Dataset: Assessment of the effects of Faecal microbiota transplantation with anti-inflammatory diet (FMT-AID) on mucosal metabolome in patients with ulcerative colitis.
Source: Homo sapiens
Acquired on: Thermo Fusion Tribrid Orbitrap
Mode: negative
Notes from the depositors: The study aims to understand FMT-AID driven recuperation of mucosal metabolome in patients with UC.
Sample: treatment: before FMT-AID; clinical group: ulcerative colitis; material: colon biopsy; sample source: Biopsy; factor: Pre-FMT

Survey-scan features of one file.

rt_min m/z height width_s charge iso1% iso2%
12.60 136.863 1.9e4 28 - - -
12.60 289.934 1.7e4 59 - - -
12.60 165.894 1.6e4 71 - - -
12.60 187.874 1.4e4 55 - - -
12.60 271.835 9.3e3 30 - - -
12.60 131.951 9.2e3 41 - - -
12.60 199.098 8.9e3 34 - - -
12.60 393.850 8.5e3 54 - - -
12.60 136.932 7.7e3 27 - - -
12.63 219.952 2.7e4 71 - - -
12.63 201.889 2.7e4 44 - - -
12.63 438.567 2.6e4 46 2 36 -
12.63 257.007 2.0e4 60 - - -
12.63 547.957 1.6e4 28 - - -
12.63 281.864 1.1e4 57 - - -
12.63 269.838 7.4e3 23 - - -
12.63 297.862 7.3e3 11 - - -
12.66 315.833 3.4e4 55 - - -
12.66 213.880 1.1e4 59 - - -
12.66 269.845 9.3e3 53 - - -
12.66 174.961 9.2e3 46 - - -
12.66 281.854 8.0e3 48 - - -
12.69 166.924 5.4e4 85 - - -
12.69 135.902 2.6e4 66 - - -
12.69 458.078 1.7e4 50 - - -
12.69 125.873 1.7e4 55 - - -
12.69 299.924 1.1e4 46 - - -
12.69 164.897 7.5e3 14 - - -
12.72 132.868 7.3e4 73 - - -
12.72 160.842 3.4e4 55 - - -
12.72 169.833 2.9e4 46 - - -
12.72 82.972 2.5e4 105 - - -
12.72 213.915 2.1e4 43 - - -
12.72 136.863 2.0e4 23 - - -
12.72 154.898 1.5e4 48 - - -
12.72 171.832 1.2e4 18 - - -
12.72 308.916 9.2e3 12 - - -
12.72 207.015 9.0e3 50 - - -
12.72 137.035 7.7e3 27 - - -
12.75 255.822 6.3e4 44 - - -
12.75 219.845 5.8e4 55 - - -
12.75 217.866 4.2e4 57 - - -
12.75 167.837 3.8e4 43 - - -
12.75 170.871 1.7e4 71 - - -
12.75 189.871 1.1e4 59 - - -
12.75 164.836 1.1e4 62 - - -
12.75 261.940 9.3e3 30 - - -
12.78 265.851 7.4e4 55 - - -
12.78 257.819 5.7e4 48 - - -
12.78 267.848 5.0e4 55 - - -
12.78 207.837 4.8e4 44 - - -
12.78 163.897 4.6e4 70 - - -
12.78 134.865 4.6e4 71 - - -
12.78 119.907 3.1e4 75 - - -
12.78 174.887 2.1e4 71 - - -
12.78 325.537 1.5e4 60 - - -
12.78 185.875 1.3e4 54 - - -
12.78 267.072 7.1e3 20 - - -
12.81 215.869 6.0e4 57 - - -
12.81 259.816 2.2e4 46 - - -
12.81 271.929 1.7e4 53 - - -
12.81 209.834 1.7e4 50 - - -
12.81 127.870 1.2e4 46 - - -
12.81 305.018 1.0e4 60 - - -
12.81 171.832 9.6e3 21 - - -
12.81 227.129 8.8e3 28 - - -
12.81 143.935 8.8e3 30 - - -
12.81 223.951 6.0e3 23 - - -
12.84 205.840 4.5e4 44 - - -
12.84 91.013 4.1e4 9 - - -
12.84 136.892 3.6e4 57 - - -
12.84 162.839 3.4e4 62 - - -
12.84 197.808 1.2e4 36 - - -
12.84 155.866 1.1e4 50 - - -
12.84 146.983 9.9e3 71 - - -
12.84 195.811 9.2e3 28 - - -
12.84 137.899 8.6e3 41 - - -
12.84 223.849 8.1e3 16 - - -
12.84 136.910 7.0e3 37 - - -
12.87 153.868 1.8e4 44 - - -
12.87 221.852 8.5e3 32 - - -
12.87 162.982 7.1e3 9 - - -
12.90 221.010 1.8e4 60 - - -
12.90 361.872 8.0e3 18 - - -
12.90 132.012 7.7e3 12 - - -
12.93 173.538 4.0e4 11 - - -
12.93 667.093 1.5e4 50 - - -
12.93 343.867 1.1e4 84 - - -
12.93 90.996 1.1e4 12 - - -
12.93 154.919 1.0e4 66 - - -
12.93 152.083 8.4e3 78 - - -
12.93 231.881 8.3e3 46 - - -
12.93 375.844 7.0e3 12 - - -
12.93 351.113 6.6e3 38 - - -
12.96 112.999 1.4e4 18 - - -
12.96 89.015 1.1e4 50 - - -
12.96 554.833 7.5e3 25 - - -
12.96 219.863 7.3e3 32 - - -
12.99 143.935 1.2e4 16 - - -
12.99 485.563 8.7e3 21 - - -
12.99 478.058 7.6e3 46 - - -
12.99 168.030 6.6e3 20 - - -
12.99 158.941 6.5e3 16 - - -
13.02 489.571 1.7e4 48 - - -
13.02 476.558 9.6e3 50 - - -
13.02 160.044 6.8e3 23 - - -
13.02 261.940 5.3e3 18 - - -
13.05 197.022 6.7e3 9 - - -
13.05 228.124 6.5e3 27 - - -
13.11 170.944 9.8e3 45 - - -
13.14 627.123 1.3e4 62 - - -
13.14 628.070 9.1e3 48 - - -
13.14 105.019 8.2e3 34 - - -
13.14 582.881 6.8e3 45 - - -
13.14 128.072 6.6e3 20 - - -
13.17 91.013 4.0e4 38 - - -
13.17 136.863 1.6e4 36 - - -
13.17 90.773 1.0e4 21 - - -
13.17 244.948 6.5e3 22 - - -
13.17 137.036 6.5e3 14 - - -
13.20 173.118 9.0e3 30 - - -
13.20 194.046 6.4e3 7 - - -
13.23 112.999 1.7e4 18 - - -
13.23 330.899 7.1e3 18 - - -
13.25 90.994 4.9e4 28 - - -
13.25 160.044 6.4e3 18 - - -
13.31 127.004 6.4e3 41 - - -
13.31 280.104 5.8e3 16 - - -
13.31 185.916 5.8e3 18 - - -
13.34 113.061 7.7e3 30 - - -
13.34 174.002 6.2e3 36 - - -
13.34 90.908 5.4e3 13 - - -
13.38 428.958 6.8e3 11 - - -
13.38 183.066 6.8e3 41 - - -
13.41 146.923 3.0e4 29 - - -
13.44 91.002 4.0e4 34 - - -
13.44 272.967 6.5e3 18 - - -
13.44 196.062 5.7e3 32 - - -
13.47 240.871 5.3e3 14 - - -
13.53 148.939 6.3e3 30 - - -
13.56 305.918 7.9e3 22 - - -
13.56 333.896 7.4e3 25 - - -
13.56 167.035 6.6e3 16 - - -
13.59 91.002 3.6e4 11 - - -
13.59 112.999 2.3e4 11 - - -
13.59 127.004 7.2e3 14 - - -
13.61 91.013 3.8e4 14 - - -
13.64 301.918 6.2e3 9 - - -
13.67 90.994 4.9e4 29 - - -
13.67 112.972 1.0e4 46 - - -
13.67 286.912 8.0e3 23 - - -
13.67 223.046 6.5e3 23 - - -
13.67 96.950 6.5e3 16 - - -
13.67 178.051 6.1e3 14 - - -
13.67 108.045 4.8e3 9 - - -
13.73 393.850 6.4e3 20 - - -
13.73 283.929 6.3e3 16 - - -
13.73 310.871 5.4e3 12 - - -
13.79 174.961 7.5e3 30 - - -
13.79 257.919 5.0e3 11 - - -
13.82 132.012 6.1e3 7 - - -
13.88 91.013 4.8e4 12 - - -
